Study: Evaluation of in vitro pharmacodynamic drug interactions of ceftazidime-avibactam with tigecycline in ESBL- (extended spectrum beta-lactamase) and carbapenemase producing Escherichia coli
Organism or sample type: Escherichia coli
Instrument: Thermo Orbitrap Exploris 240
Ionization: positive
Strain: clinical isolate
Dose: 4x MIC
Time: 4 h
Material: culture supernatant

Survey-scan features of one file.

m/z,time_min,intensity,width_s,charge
397.137,1.64,9.4e5,4,-
257.149,1.65,4.8e6,5,1
271.165,1.65,3.9e6,6,1
243.170,1.65,2.7e6,4,-
515.343,1.65,1.8e6,4,-
329.207,1.65,1.8e6,5,1
358.233,1.65,1.7e6,6,-
501.328,1.65,1.4e6,3,-
359.217,1.65,1.3e6,4,-
279.132,1.65,9.5e5,6,-
309.121,1.65,9.1e5,3,-
297.181,1.65,6.2e5,4,-
340.223,1.67,6.8e6,4,1
315.191,1.67,3.3e6,4,-
345.202,1.67,3.0e6,4,-
416.239,1.67,1.8e6,6,-
414.260,1.67,1.7e6,7,-
402.238,1.67,1.5e6,3,-
363.191,1.67,1.5e6,4,-
420.249,1.67,1.3e6,3,-
228.123,1.67,9.6e5,4,-
169.097,1.67,8.8e5,7,-
455.286,1.67,5.5e5,4,-
386.228,1.68,7.1e6,3,-
324.192,1.68,6.7e6,3,-
355.165,1.68,6.4e6,4,-
183.092,1.68,6.2e6,3,-
225.123,1.68,6.2e6,4,-
334.176,1.68,6.0e6,3,-
291.134,1.68,6.0e6,4,-
72.081,1.68,5.8e6,5,-
552.339,1.68,5.0e6,4,-
390.202,1.68,4.6e6,4,1
669.381,1.68,4.6e6,3,-
344.218,1.68,4.5e6,4,1
261.090,1.68,4.4e6,3,-
343.186,1.68,4.4e6,4,-
274.176,1.68,4.0e6,3,-
150.058,1.68,4.0e6,72,-
338.207,1.68,3.1e6,4,-
370.197,1.68,2.7e6,3,-
208.097,1.68,2.6e6,4,-
301.175,1.68,2.6e6,4,-
326.171,1.68,2.5e6,4,-
158.117,1.68,2.4e6,4,-
293.149,1.68,2.4e6,5,-
330.202,1.68,2.3e6,3,-
457.265,1.68,2.3e6,3,-
137.107,1.68,2.1e6,6,-
570.349,1.68,2.1e6,5,1
312.192,1.68,2.1e6,5,-
313.176,1.68,2.1e6,4,-
172.097,1.68,2.1e6,4,-
413.239,1.68,2.0e6,5,-
349.176,1.68,2.0e6,4,-
600.396,1.68,1.9e6,6,1
305.149,1.68,1.9e6,5,-
408.213,1.68,1.9e6,5,-
402.223,1.68,1.9e6,5,-
346.176,1.68,1.8e6,3,-
337.175,1.68,1.8e6,3,-
377.170,1.68,1.8e6,4,-
372.213,1.68,1.7e6,4,-
371.229,1.68,1.7e6,4,-
411.260,1.68,1.6e6,5,-
404.218,1.68,1.6e6,4,-
347.196,1.68,1.6e6,3,-
365.170,1.68,1.5e6,4,-
400.244,1.68,1.5e6,4,-
288.192,1.68,1.5e6,6,-
329.170,1.68,1.3e6,19,-
323.160,1.68,1.2e6,3,-
157.097,1.68,1.2e6,3,-
424.244,1.68,1.2e6,5,-
351.191,1.68,1.2e6,6,-
214.107,1.68,1.2e6,4,-
182.081,1.68,1.1e6,5,-
582.349,1.68,1.1e6,3,-
231.113,1.68,1.1e6,6,-
228.417,1.68,1.1e6,8,-
556.333,1.68,1.1e6,3,-
254.150,1.68,1.1e6,5,-
311.139,1.68,1.1e6,4,-
385.244,1.68,1.0e6,5,-
386.207,1.68,1.0e6,6,-
325.176,1.68,1.0e6,4,-
308.160,1.68,9.9e5,4,-
354.202,1.68,9.8e5,4,-
438.260,1.68,9.7e5,5,-
249.123,1.68,9.7e5,5,-
365.207,1.68,9.1e5,3,-
285.181,1.68,8.7e5,4,-
442.254,1.68,8.6e5,3,-
705.379,1.68,8.5e5,4,-
471.281,1.68,8.4e5,6,-
430.255,1.68,8.0e5,5,-
129.102,1.68,7.9e5,6,-
384.213,1.68,7.7e5,4,-
140.070,1.68,7.6e5,6,-
406.233,1.68,7.4e5,3,-
464.238,1.68,7.2e5,6,-
394.176,1.68,7.0e5,3,-
256.166,1.68,7.0e5,5,-
298.176,1.68,6.9e5,6,-
269.149,1.68,6.7e5,5,-
84.043,1.68,6.4e5,5,-
478.254,1.68,6.2e5,6,-
300.134,1.68,6.0e5,3,-
284.160,1.68,6.0e5,5,-
388.187,1.68,5.8e5,8,-
397.244,1.68,5.7e5,7,-
311.160,1.68,5.6e5,10,-
247.111,1.70,5.1e6,4,-
328.187,1.70,4.6e6,5,-
620.365,1.70,3.8e6,4,1
211.108,1.70,3.8e6,5,-
201.123,1.70,3.6e6,4,-
618.313,1.70,3.0e6,4,-
183.113,1.70,2.8e6,4,-
229.118,1.70,2.7e6,9,-
290.113,1.70,2.6e6,3,-
572.365,1.70,2.5e6,5,1
669.417,1.70,2.3e6,5,1
699.464,1.70,2.1e6,4,-
685.449,1.70,2.1e6,4,-
455.322,1.70,2.0e6,4,-
618.352,1.70,1.6e6,4,-
228.134,1.70,1.4e6,5,-
215.175,1.70,1.4e6,3,-
657.417,1.70,1.3e6,4,-
287.160,1.70,1.2e6,6,-
364.184,1.70,1.1e6,6,-
187.108,1.70,1.1e6,6,-
215.118,1.70,1.0e6,6,-
310.213,1.70,9.8e5,3,-
235.107,1.70,9.2e5,6,-
380.158,1.70,9.1e5,5,-
337.223,1.70,8.8e5,4,-
233.095,1.70,8.2e5,6,-
592.345,1.70,7.5e5,6,-
239.175,1.70,6.3e5,7,-
634.380,1.70,5.8e5,7,-
412.223,1.71,6.6e6,4,-
181.097,1.71,6.4e6,4,-
489.274,1.71,3.6e6,5,1
443.322,1.71,2.1e6,4,-
126.055,1.71,2.0e6,5,-
552.375,1.71,1.6e6,6,-
482.297,1.71,1.4e6,4,-
249.160,1.71,9.5e5,5,-
452.277,1.71,8.7e5,6,-
185.092,1.73,6.3e6,4,1
227.103,1.73,4.5e6,7,1
276.134,1.73,1.8e6,5,-
60.044,1.73,1.1e6,21,-
169.133,1.73,7.9e5,6,-
111.092,1.73,7.6e5,3,-
371.181,1.73,7.4e5,9,-
469.229,1.73,5.6e5,5,-
406.197,1.74,4.4e6,7,1
382.140,1.74,3.5e6,6,1
209.092,1.74,3.1e6,7,-
245.193,1.74,1.3e6,8,-
364.129,1.74,1.1e6,5,-
655.438,1.74,9.3e5,16,-
303.155,1.74,8.1e5,4,-
626.318,1.74,5.8e5,4,-
247.190,1.74,5.4e5,16,-
369.165,1.74,5.3e5,15,-
784.553,1.76,1.8e6,18,1
245.177,1.76,9.3e5,15,-
150.077,1.76,9.1e5,3,-
650.375,1.76,8.4e5,6,1
263.150,1.76,5.7e5,6,-
768.522,1.77,2.1e6,13,1
881.606,1.77,1.2e6,9,1
129.066,1.77,8.9e5,5,-
220.118,1.77,8.1e5,9,-
123.092,1.77,5.7e5,13,-
573.349,1.77,5.4e5,10,-
385.197,1.79,2.6e6,16,1
290.113,1.79,2.3e6,4,-
459.260,1.79,1.3e6,23,-
643.438,1.79,1.2e6,15,-
560.401,1.79,1.2e6,13,1
245.194,1.79,9.8e5,18,-
756.522,1.79,8.2e5,17,1
175.108,1.79,7.7e5,13,-
351.155,1.79,7.1e5,5,-
247.193,1.79,6.7e5,19,-
156.113,1.79,6.2e5,7,-
268.129,1.79,6.1e5,16,-
245.179,1.81,8.4e5,5,-
516.339,1.81,7.9e5,9,-
158.081,1.81,7.2e5,5,-
176.092,1.81,6.8e5,4,-
429.234,1.81,5.2e5,22,-
88.112,1.82,5.8e6,3,-
604.337,1.82,1.7e6,8,1
360.158,1.84,4.9e6,9,1
272.160,1.84,3.1e6,13,1
227.081,1.84,1.5e6,6,-
489.274,1.85,1.5e6,5,1
122.073,1.85,1.4e6,5,-
192.102,1.85,1.2e6,9,-
179.118,1.85,1.2e6,7,-
167.118,1.85,7.2e5,28,-
137.107,1.87,2.0e6,7,-
101.107,1.87,1.7e6,6,-
510.328,1.87,1.5e6,46,-
149.107,1.87,1.3e6,8,-
602.285,1.87,9.6e5,8,1
267.170,1.87,5.9e5,8,-
378.148,1.88,9.0e5,7,-
132.102,1.90,6.2e6,11,-
317.134,1.90,2.1e6,16,-
463.289,1.90,2.0e6,14,1
323.139,1.90,2.0e6,6,1
195.076,1.90,1.6e6,6,-
492.289,1.90,9.8e5,22,-
212.103,1.90,9.6e5,6,-
400.255,1.90,9.4e5,7,-
76.039,1.90,6.0e5,84,-
105.070,1.91,5.2e6,5,-
122.096,1.91,3.5e6,6,-
317.226,1.91,2.9e6,30,-
302.113,1.91,2.5e6,6,1
470.297,1.91,1.0e6,47,-
691.450,1.91,9.8e5,9,1
251.141,1.91,8.8e5,14,-
564.302,1.91,7.0e5,6,-
503.217,1.91,6.3e5,17,-
246.153,1.91,5.7e5,15,-
667.402,1.91,5.3e5,10,-
423.260,1.91,5.2e5,24,-
320.124,1.93,5.2e6,7,1
120.081,1.93,1.5e6,9,-
590.330,1.93,1.2e6,13,1
507.242,1.93,1.1e6,9,1
479.263,1.93,1.0e6,17,-
472.248,1.93,7.3e5,21,-
434.239,1.93,6.1e5,8,-
568.333,1.93,6.1e5,19,-
227.103,1.95,3.6e6,8,1
473.275,1.95,2.5e6,12,1
782.537,1.95,1.9e6,20,1
120.065,1.95,1.6e6,132,-
487.312,1.95,1.4e6,9,1
378.238,1.95,1.1e6,7,1
395.237,1.95,6.6e5,23,-
198.132,1.95,6.1e5,12,-
245.149,1.96,5.6e6,13,-
582.312,1.96,1.1e6,9,1
473.297,1.96,8.0e5,17,-
244.202,1.96,5.5e5,11,-
613.391,1.96,5.2e5,15,-
584.365,1.98,4.6e6,8,1
166.086,1.98,4.0e6,8,-
175.086,1.98,9.0e5,6,-
84.044,1.98,5.4e5,5,-
655.401,1.98,5.4e5,13,-
340.186,1.99,3.9e6,18,1
471.244,1.99,2.6e6,21,-
681.417,1.99,9.3e5,12,1
87.100,2.01,6.8e5,18,-
201.160,2.01,6.5e5,9,-
215.139,2.02,6.3e6,37,1
72.081,2.02,3.1e6,5,-
251.157,2.02,8.0e5,15,-
324.203,2.02,6.2e5,7,-
440.181,2.04,1.7e6,10,1
97.076,2.04,9.4e5,7,-
339.166,2.04,7.7e5,25,-
226.119,2.04,6.7e5,6,-
367.239,2.04,5.4e5,13,-
273.127,2.05,1.4e6,11,-
314.171,2.05,1.1e6,12,-
671.469,2.07,4.6e6,12,1
588.432,2.07,4.4e6,10,1
659.469,2.07,4.0e6,13,1
719.469,2.07,1.3e6,8,1
305.170,2.07,8.7e5,17,1
298.176,2.07,8.6e5,10,-
371.207,2.07,6.9e5,11,-
679.437,2.07,6.0e5,9,1
594.397,2.09,6.2e6,11,1
709.482,2.09,3.3e6,7,1
382.210,2.09,2.7e6,11,1
117.074,2.09,1.6e6,33,-
76.389,2.09,6.5e5,7,-
585.432,2.09,5.8e5,9,-
574.417,2.10,3.8e6,10,1
293.113,2.10,3.5e6,6,1
366.236,2.10,3.4e6,11,-
90.055,2.10,2.0e6,134,-
130.086,2.10,9.9e5,19,-
326.243,2.10,9.8e5,9,-
725.456,2.10,7.9e5,6,-
303.155,2.10,5.9e5,14,-
681.451,2.10,5.7e5,7,-
132.102,2.12,5.6e6,8,-
345.251,2.12,3.0e6,8,-
86.095,2.12,2.5e6,12,-
165.102,2.12,1.7e6,9,-
707.467,2.12,1.5e6,9,1
247.111,2.12,9.3e5,10,-
231.162,2.12,7.6e5,13,-
461.242,2.12,7.4e5,14,-
337.195,2.12,6.7e5,31,-
86.064,2.12,6.2e5,6,-
231.158,2.12,5.3e5,31,-
185.165,2.13,4.0e6,8,1
622.417,2.13,1.1e6,15,1
346.143,2.13,8.5e5,15,-
443.250,2.13,8.3e5,13,-
344.272,2.13,7.8e5,7,-
675.464,2.13,6.4e5,7,-
344.168,2.13,5.7e5,10,-
352.132,2.13,5.3e5,6,-
120.081,2.15,1.9e6,11,-
212.103,2.15,1.1e6,6,-
269.186,2.15,8.4e5,6,-
606.386,2.15,5.6e5,10,-
371.160,2.15,5.5e5,10,-
228.419,2.16,7.9e5,16,-
219.149,2.16,5.3e5,11,-
166.086,2.18,4.7e6,27,-
70.064,2.18,2.3e6,14,-
380.195,2.18,1.3e6,11,-
183.149,2.18,1.3e6,13,-
277.122,2.18,1.2e6,11,-
369.213,2.18,1.1e6,14,-
170.081,2.18,1.1e6,11,-
72.081,2.19,3.9e6,50,-
392.181,2.19,3.1e6,14,1
211.144,2.19,2.6e6,45,1
343.236,2.19,2.0e6,13,-
705.451,2.19,7.7e5,9,1
281.176,2.19,6.3e5,5,-
456.234,2.19,6.1e5,9,-
419.181,2.19,5.6e5,10,-
102.102,2.21,1.2e6,6,-
253.154,2.21,5.3e5,21,-
669.454,2.22,3.7e6,14,1
657.454,2.22,3.6e6,11,1
342.252,2.22,1.9e6,12,-
306.145,2.22,1.5e6,11,-
592.381,2.22,1.5e6,11,1
570.386,2.22,1.3e6,9,1
364.220,2.22,1.3e6,17,-
647.375,2.22,7.3e5,8,-
463.218,2.22,5.6e5,8,-
130.050,2.24,1.4e6,160,-
215.103,2.24,1.0e6,13,-
289.154,2.26,4.0e6,7,1
70.065,2.26,3.6e6,94,-
408.249,2.26,2.1e6,9,1
649.343,2.26,7.8e5,7,-
120.081,2.27,3.8e6,10,1
123.092,2.27,1.0e6,13,-
219.080,2.27,8.9e5,8,-
601.343,2.27,7.1e5,17,-
780.522,2.27,6.2e5,12,1
303.170,2.27,5.5e5,7,-
482.297,2.29,1.6e6,11,1
271.165,2.29,1.3e6,9,1
768.522,2.29,1.1e6,11,1
136.062,2.29,1.0e6,6,-
279.134,2.29,1.0e6,19,1
289.139,2.29,9.4e5,7,-
135.092,2.29,8.8e5,7,-
171.076,2.29,5.2e5,11,-
371.181,2.30,3.6e6,22,1
300.155,2.30,1.9e6,14,1
410.171,2.30,1.3e6,8,1
362.211,2.30,6.0e5,12,-
224.092,2.30,5.4e5,6,-
514.323,2.32,1.7e6,48,-
259.129,2.32,6.3e5,11,-
377.145,2.33,1.3e6,7,1
331.150,2.33,5.9e5,9,-
539.286,2.35,6.4e5,10,-
312.192,2.35,5.8e5,16,-
449.273,2.36,1.0e6,9,1
378.238,2.36,8.5e5,12,1
139.050,2.38,3.6e6,8,1
99.092,2.38,2.6e6,7,-
505.229,2.38,7.3e5,23,-
659.433,2.38,6.9e5,29,-
374.171,2.38,6.0e5,13,-
356.265,2.38,5.4e5,11,-
355.176,2.38,5.2e5,8,-
277.118,2.39,2.9e6,11,1
754.506,2.39,2.1e6,8,1
74.096,2.39,1.6e6,7,-
553.229,2.39,8.5e5,8,1
337.223,2.39,7.7e5,12,-
465.247,2.39,5.2e5,12,-
505.302,2.41,6.9e6,12,1
643.438,2.41,3.0e6,37,1
